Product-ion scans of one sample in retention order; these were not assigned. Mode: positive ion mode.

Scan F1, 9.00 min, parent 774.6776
88.113 (22), 184.073 (6), 341.205 (2), 369.349 (21), 580.532 (3), 632.626 (9), 650.643 (3), 669.555 (8), 695.694 (2), 709.549 (100), 709.698 (7), 710.377 (7), 732.548 (2), 732.626 (43), 745.548 (3), 745.621 (86), 751.567 (13), 751.629 (6), 751.670 (5), 751.761 (20), 774.669 (39)

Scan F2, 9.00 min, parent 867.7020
261.220 (7), 369.353 (4), 545.454 (8), 549.483 (26), 571.469 (12), 573.485 (8), 599.500 (14), 632.630 (4), 669.555 (4), 709.547 (39), 710.382 (3), 732.625 (13), 745.622 (28), 751.672 (3), 751.766 (6), 774.609 (5), 774.668 (24), 809.704 (7), 827.707 (88), 862.604 (4), 862.741 (33), 867.702 (100)

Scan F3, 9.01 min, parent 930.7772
549.487 (4), 571.464 (3), 573.485 (11), 575.500 (22), 577.514 (7), 595.469 (4), 597.485 (8), 599.500 (18), 603.536 (10), 613.479 (18), 615.494 (3), 631.491 (26), 827.711 (5), 853.723 (56), 867.703 (14), 875.707 (43), 888.759 (19), 893.716 (31), 895.739 (5), 910.731 (100), 913.752 (6), 930.777 (98)

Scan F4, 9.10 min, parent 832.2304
184.073 (5), 299.062 (3), 355.071 (10), 369.353 (2), 429.089 (2), 628.635 (2), 646.649 (23), 664.657 (6), 709.379 (10), 750.408 (2), 750.553 (15), 750.672 (100), 769.438 (3), 832.239 (38)

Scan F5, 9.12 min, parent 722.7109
59.062 (12), 317.209 (4), 318.211 (3), 369.353 (5), 647.456 (29), 686.554 (100), 686.637 (49), 722.710 (14)

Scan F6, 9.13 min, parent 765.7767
88.114 (2), 102.128 (7), 369.351 (12), 370.355 (3), 647.454 (28), 686.550 (94), 686.639 (53), 704.682 (2), 705.491 (2), 722.496 (6), 722.623 (100), 722.709 (31), 765.776 (12)

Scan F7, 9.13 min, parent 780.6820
102.128 (4), 184.073 (8), 369.352 (11), 370.348 (2), 575.518 (3), 580.526 (5), 597.482 (10), 646.643 (2), 647.458 (25), 686.553 (93), 686.637 (52), 721.473 (8), 722.471 (2), 722.506 (6), 722.622 (100), 722.709 (30), 745.613 (8), 765.556 (10), 765.630 (39), 765.691 (19), 765.778 (25), 780.681 (31)

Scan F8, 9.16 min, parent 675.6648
303.231 (3), 360.351 (23), 367.335 (3), 369.350 (46), 640.625 (100), 645.556 (3), 671.573 (35), 675.659 (14)

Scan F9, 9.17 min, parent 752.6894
88.113 (58), 161.131 (2), 303.229 (2), 369.352 (100), 640.628 (2), 671.570 (6), 685.555 (4), 695.570 (6), 711.564 (33), 716.630 (11), 721.623 (4), 730.607 (9), 734.562 (7), 734.640 (70), 752.689 (85)

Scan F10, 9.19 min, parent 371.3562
55.055 (10), 59.063 (6), 82.075 (7), 119.089 (3), 122.104 (7), 124.117 (13), 133.100 (5), 134.105 (8), 135.116 (10), 136.117 (13), 147.117 (13), 150.144 (6), 161.128 (8), 162.134 (10), 371.355 (100)

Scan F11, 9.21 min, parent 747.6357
59.063 (27), 303.231 (1), 367.223 (2), 367.334 (2), 369.351 (31), 370.354 (13), 647.580 (1), 671.573 (3), 672.576 (2), 692.632 (3), 706.607 (2), 710.641 (13), 711.566 (2), 717.635 (3), 735.563 (6), 735.644 (41), 747.637 (100)

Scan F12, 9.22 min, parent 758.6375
184.073 (31), 369.352 (15), 370.357 (5), 671.572 (3), 692.630 (3), 710.641 (9), 717.639 (2), 735.566 (11), 735.642 (30), 747.637 (100), 758.636 (6)

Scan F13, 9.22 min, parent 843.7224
184.073 (29), 369.353 (9), 370.355 (4), 671.574 (3), 692.638 (2), 710.647 (6), 735.567 (10), 735.647 (22), 747.635 (75), 747.705 (3), 758.567 (100), 758.657 (7), 771.595 (6), 771.636 (15), 843.726 (48)

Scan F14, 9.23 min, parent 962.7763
285.220 (6), 339.291 (3), 575.501 (8), 577.518 (3), 599.501 (6), 601.517 (57), 603.533 (9), 621.484 (9), 623.501 (10), 625.517 (7), 627.535 (2), 647.504 (5), 735.648 (2), 747.635 (8), 758.562 (12), 843.729 (11), 885.730 (2), 903.741 (100), 921.742 (2), 927.740 (25), 938.777 (65), 962.775 (48)

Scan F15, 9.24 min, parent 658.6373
133.101 (2), 135.116 (2), 147.116 (8), 149.132 (2), 161.132 (8), 175.147 (4), 189.164 (2), 201.161 (2), 215.178 (3), 233.225 (2), 243.210 (2), 259.240 (2), 287.272 (3), 360.350 (10), 369.350 (100), 640.625 (46)

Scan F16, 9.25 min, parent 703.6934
319.223 (6), 369.351 (2), 680.617 (75), 687.566 (100), 703.692 (45)

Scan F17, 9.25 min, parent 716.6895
59.063 (27), 184.072 (4), 319.223 (5), 369.345 (3), 680.615 (82), 687.564 (100), 703.556 (17), 703.692 (76), 716.686 (30)

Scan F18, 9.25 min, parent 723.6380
59.063 (46), 184.071 (2), 319.227 (3), 369.349 (4), 370.351 (2), 640.624 (2), 680.615 (75), 687.564 (100), 703.551 (18), 703.693 (61), 716.686 (33), 723.636 (100)

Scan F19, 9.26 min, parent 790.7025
88.112 (2), 102.127 (8), 184.072 (7), 369.349 (5), 370.355 (3), 680.618 (52), 687.562 (78), 703.532 (4), 703.567 (8), 703.691 (47), 716.691 (21), 723.506 (2), 723.630 (100), 766.579 (12), 766.668 (56), 766.781 (2), 772.540 (2), 790.699 (25)

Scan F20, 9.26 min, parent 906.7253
184.072 (21), 319.218 (1), 369.354 (3), 579.524 (2), 597.492 (1), 633.503 (1), 680.613 (28), 681.619 (2), 687.567 (33), 703.550 (6), 703.693 (21), 716.690 (10), 723.634 (53), 766.578 (6), 766.670 (26), 790.552 (4), 790.628 (9), 790.683 (14), 871.726 (2), 889.567 (2), 889.736 (1), 906.729 (100)

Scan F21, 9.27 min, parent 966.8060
184.074 (5), 575.501 (11), 599.501 (5), 601.513 (9), 615.496 (7), 637.481 (7), 639.496 (8), 663.494 (4), 680.620 (10), 687.563 (15), 703.692 (10), 716.687 (5), 723.636 (22), 766.663 (13), 790.640 (7), 790.697 (5), 901.728 (13), 906.728 (100), 919.732 (29), 931.768 (19), 936.757 (45), 966.803 (44)

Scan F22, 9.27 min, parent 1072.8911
367.335 (61), 369.350 (97), 391.282 (39), 575.504 (12), 601.516 (13), 637.482 (6), 639.494 (6), 647.574 (40), 680.620 (13), 682.611 (28), 687.564 (17), 703.697 (10), 723.635 (20), 766.669 (14), 790.627 (7), 901.725 (14), 906.732 (100), 919.735 (29), 931.761 (47), 936.755 (57), 966.801 (95), 1072.889 (54)

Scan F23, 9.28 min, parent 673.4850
243.212 (3), 279.232 (4), 293.209 (5), 359.294 (4), 360.349 (3), 367.333 (3), 369.350 (48), 370.354 (21), 371.357 (12), 638.613 (8), 643.632 (3), 647.572 (100), 661.555 (6)

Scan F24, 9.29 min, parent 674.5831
359.345 (14), 369.350 (5), 370.353 (3), 371.357 (2), 639.619 (100), 640.625 (3), 647.572 (11)

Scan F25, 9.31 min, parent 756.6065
184.073 (8), 293.212 (3), 311.221 (6), 337.235 (3), 355.250 (9), 369.350 (100), 373.260 (5), 679.565 (5), 687.563 (3), 696.584 (96), 745.593 (21), 745.737 (25), 756.601 (65)

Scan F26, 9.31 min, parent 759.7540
102.128 (3), 184.073 (73), 185.076 (8), 311.221 (3), 355.249 (14), 369.349 (58), 370.357 (2), 373.259 (6), 397.297 (4), 415.304 (4), 640.627 (2), 679.554 (2), 696.583 (93), 745.528 (3), 745.604 (12), 745.737 (19), 756.602 (100), 756.700 (4), 759.748 (5)

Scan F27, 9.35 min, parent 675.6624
360.352 (51), 638.578 (2), 640.625 (100), 641.911 (2), 642.279 (6), 658.638 (4), 675.664 (20)

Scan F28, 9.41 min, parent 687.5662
301.214 (1), 319.225 (7), 369.351 (13), 663.567 (1), 680.619 (43), 687.566 (100)

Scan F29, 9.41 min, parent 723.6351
59.063 (12), 319.224 (8), 369.350 (9), 680.617 (13), 687.566 (100), 723.637 (43)

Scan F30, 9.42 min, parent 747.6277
59.063 (4), 319.224 (4), 369.351 (5), 680.619 (14), 687.566 (100), 723.635 (68), 747.631 (30)

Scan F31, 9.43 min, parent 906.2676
184.073 (8), 261.221 (5), 573.486 (13), 577.518 (25), 578.519 (3), 579.528 (3), 590.484 (2), 591.492 (4), 599.502 (23), 603.532 (2), 616.496 (2), 617.502 (4), 687.568 (6), 723.633 (4), 747.632 (3), 837.730 (9), 855.741 (100), 873.743 (13), 890.776 (56), 906.261 (10)

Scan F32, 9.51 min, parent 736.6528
369.349 (11), 663.568 (3), 673.589 (2), 708.621 (15), 713.582 (26), 721.621 (100), 736.657 (10)

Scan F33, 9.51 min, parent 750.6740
88.113 (22), 369.350 (4), 663.569 (1), 673.586 (1), 708.624 (4), 713.577 (11), 721.620 (41), 736.656 (6), 748.265 (1), 750.672 (100)

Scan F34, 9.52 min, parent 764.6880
102.128 (11), 708.623 (3), 713.579 (7), 721.618 (28), 736.655 (4), 750.556 (4), 750.671 (100), 764.685 (31)

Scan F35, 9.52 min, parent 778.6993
369.351 (2), 491.336 (2), 708.620 (3), 713.580 (6), 721.620 (25), 736.656 (3), 743.612 (7), 750.557 (4), 750.672 (100), 761.633 (3), 764.580 (8), 764.630 (2), 764.688 (45), 778.701 (5)

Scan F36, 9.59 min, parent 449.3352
59.062 (100), 163.112 (6), 165.090 (19), 177.087 (5), 205.122 (3), 429.234 (4), 429.248 (3), 429.302 (5), 429.372 (33), 449.337 (10)

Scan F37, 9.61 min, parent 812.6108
184.073 (28), 185.076 (1), 197.079 (2), 625.514 (3), 749.502 (4), 758.565 (34), 782.565 (37), 808.580 (58), 808.692 (2), 812.614 (100)

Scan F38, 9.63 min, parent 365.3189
59.069 (6), 88.109 (6), 130.159 (79), 133.022 (7), 149.023 (82), 149.037 (14), 155.101 (8), 157.098 (8), 171.034 (5), 177.042 (84), 191.071 (6), 195.017 (83), 195.052 (33), 195.066 (13), 219.055 (44), 219.087 (7), 236.995 (9), 237.063 (58), 237.100 (28), 279.093 (100), 279.148 (20), 365.316 (65)

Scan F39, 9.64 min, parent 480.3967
88.112 (40), 89.118 (9), 149.023 (48), 157.100 (5), 173.044 (5), 177.042 (13), 191.069 (5), 195.017 (13), 195.049 (5), 219.053 (15), 219.088 (11), 237.099 (14), 279.092 (9), 279.113 (8), 279.155 (6), 365.317 (18), 383.330 (100), 383.391 (5), 391.281 (25), 391.303 (10), 436.337 (38), 480.396 (8)

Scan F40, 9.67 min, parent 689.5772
133.102 (8), 145.101 (7), 149.022 (44), 159.119 (5), 167.034 (12), 169.098 (6), 183.118 (5), 185.132 (7), 191.069 (5), 197.134 (6), 209.080 (11), 209.132 (9), 237.165 (6), 279.158 (9), 301.139 (12), 321.240 (5), 369.351 (12), 391.282 (34), 413.266 (100), 444.377 (15), 536.435 (67), 689.573 (18)

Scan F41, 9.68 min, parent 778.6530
149.023 (20), 157.100 (6), 167.034 (6), 191.068 (6), 205.156 (6), 209.082 (10), 237.047 (6), 271.049 (16), 279.157 (7), 301.137 (7), 321.242 (7), 369.351 (33), 391.284 (35), 413.267 (100), 444.375 (13), 467.362 (6), 491.337 (13), 536.433 (69), 689.575 (39), 731.594 (6), 743.618 (46), 778.659 (59)

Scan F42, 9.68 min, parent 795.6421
184.073 (37), 185.076 (3), 369.352 (2), 391.284 (3), 413.263 (12), 491.336 (4), 536.434 (10), 689.575 (8), 743.617 (12), 761.632 (3), 778.660 (14), 787.602 (97), 787.662 (40), 795.642 (100)

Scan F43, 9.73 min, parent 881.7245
184.073 (2), 866.718 (16), 871.676 (100), 881.724 (24)

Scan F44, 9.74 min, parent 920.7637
571.471 (3), 595.470 (6), 597.485 (10), 601.514 (2), 603.535 (2), 605.549 (4), 615.497 (3), 617.512 (4), 619.471 (2), 621.484 (6), 623.498 (2), 866.720 (2), 871.676 (11), 881.739 (12), 885.782 (3), 899.713 (5), 899.768 (7), 916.736 (100), 920.763 (86)

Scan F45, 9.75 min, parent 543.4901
121.100 (9), 123.133 (6), 131.086 (3), 133.096 (3), 135.115 (13), 143.015 (95), 145.095 (5), 147.116 (3), 149.131 (14), 161.020 (15), 329.215 (55), 347.224 (27), 515.405 (100), 543.485 (40)

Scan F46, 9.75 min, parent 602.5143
88.114 (61), 133.096 (18), 143.016 (50), 149.129 (3), 161.023 (3), 171.114 (7), 173.131 (3), 203.074 (15), 329.213 (100), 413.283 (5), 419.362 (5), 515.399 (48), 515.418 (24), 532.387 (18), 532.440 (18), 543.481 (59)

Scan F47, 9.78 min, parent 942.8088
203.179 (3), 267.211 (3), 285.221 (7), 287.237 (4), 337.273 (11), 595.472 (4), 597.487 (23), 605.549 (19), 621.487 (51), 623.503 (52), 625.518 (7), 645.485 (14), 647.501 (12), 892.737 (6), 897.694 (100), 907.676 (4), 907.763 (72), 925.729 (24), 939.733 (4)

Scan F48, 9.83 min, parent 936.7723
59.063 (4), 571.469 (23), 573.485 (17), 575.499 (2), 597.483 (14), 599.499 (6), 615.490 (1), 623.498 (2), 625.515 (15), 833.697 (2), 848.676 (2), 851.705 (15), 868.733 (62), 898.793 (1), 919.729 (6), 933.636 (4), 933.683 (6), 933.758 (59), 936.770 (100)

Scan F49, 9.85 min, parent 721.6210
59.063 (41), 147.116 (3), 149.023 (10), 161.133 (3), 191.070 (3), 209.080 (4), 277.214 (6), 279.159 (6), 295.226 (14), 299.261 (3), 317.207 (11), 369.351 (84), 370.356 (14), 391.284 (20), 429.368 (19), 436.341 (6), 607.383 (4), 663.438 (4), 663.559 (16), 685.550 (100), 685.612 (9), 721.622 (85)

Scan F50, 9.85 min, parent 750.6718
88.113 (43), 175.150 (3), 191.069 (3), 209.081 (6), 279.160 (5), 295.225 (10), 299.277 (3), 317.207 (8), 369.349 (65), 370.349 (10), 370.375 (3), 391.283 (16), 429.372 (13), 436.339 (6), 663.446 (7), 663.570 (14), 685.548 (78), 721.458 (3), 721.478 (4), 721.564 (5), 721.620 (100), 750.673 (92)

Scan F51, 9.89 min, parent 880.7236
184.073 (11), 369.350 (36), 467.408 (5), 493.423 (6), 521.455 (5), 533.451 (8), 535.472 (8), 549.482 (5), 559.468 (13), 561.486 (5), 571.476 (4), 573.485 (10), 585.485 (3), 623.509 (4), 682.609 (11), 766.567 (5), 766.691 (23), 813.694 (4), 830.719 (87), 830.790 (6), 863.705 (6), 880.727 (100)

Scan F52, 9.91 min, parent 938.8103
88.113 (8), 627.532 (4), 899.706 (32), 909.763 (10), 935.778 (100), 938.805 (58)

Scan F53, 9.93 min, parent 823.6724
519.440 (12), 521.456 (33), 523.469 (1), 545.456 (9), 547.471 (13), 573.486 (13), 575.501 (8), 601.517 (14), 783.691 (1), 801.694 (3), 818.721 (40), 823.677 (100)

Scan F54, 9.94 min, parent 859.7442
59.063 (10), 184.073 (3), 337.275 (2), 521.454 (2), 559.471 (20), 561.486 (15), 573.485 (2), 575.500 (3), 597.486 (10), 599.502 (18), 601.519 (3), 818.721 (8), 823.675 (49), 833.730 (4), 839.709 (9), 856.734 (100), 859.746 (83)

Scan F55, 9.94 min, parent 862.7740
88.113 (2), 549.482 (2), 551.501 (22), 559.469 (8), 561.487 (6), 575.503 (5), 597.485 (5), 599.501 (7), 758.569 (3), 818.721 (3), 823.678 (21), 839.711 (4), 845.712 (3), 856.737 (47), 859.745 (100), 859.857 (2)

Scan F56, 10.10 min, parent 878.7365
559.469 (5), 561.486 (50), 563.503 (4), 573.487 (5), 585.483 (2), 587.500 (6), 599.501 (30), 601.518 (3), 768.699 (4), 841.725 (11), 858.751 (100)

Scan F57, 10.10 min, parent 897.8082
261.222 (5), 263.238 (3), 337.274 (3), 339.290 (2), 561.485 (4), 574.489 (3), 576.506 (3), 597.487 (29), 598.490 (50), 599.501 (66), 600.504 (95), 601.519 (35), 602.520 (57), 604.536 (2), 626.520 (3), 858.752 (9), 862.735 (11), 878.713 (7), 880.743 (100), 894.895 (6)

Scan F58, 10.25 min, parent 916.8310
59.063 (2), 88.113 (14), 563.502 (3), 575.502 (4), 580.823 (2), 585.485 (3), 587.501 (9), 589.517 (6), 597.485 (3), 599.500 (7), 601.516 (3), 603.532 (4), 605.547 (9), 612.880 (1), 866.827 (9), 867.739 (7), 884.765 (68), 885.285 (5), 899.763 (2), 916.823 (100)

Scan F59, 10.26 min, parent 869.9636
173.136 (16), 184.074 (70), 549.481 (61), 549.496 (14), 575.493 (29), 601.500 (44), 782.586 (100)

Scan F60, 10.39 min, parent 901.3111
561.487 (6), 563.502 (7), 575.501 (4), 577.512 (7), 578.518 (11), 579.524 (11), 580.527 (4), 596.855 (8), 597.861 (4), 599.500 (6), 600.505 (14), 601.516 (99), 602.521 (100), 603.530 (61), 604.535 (51), 605.540 (5), 627.525 (7), 628.530 (4), 860.768 (30), 883.765 (11), 884.770 (25), 901.315 (21)

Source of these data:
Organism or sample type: Homo sapiens
Material: plasma
Data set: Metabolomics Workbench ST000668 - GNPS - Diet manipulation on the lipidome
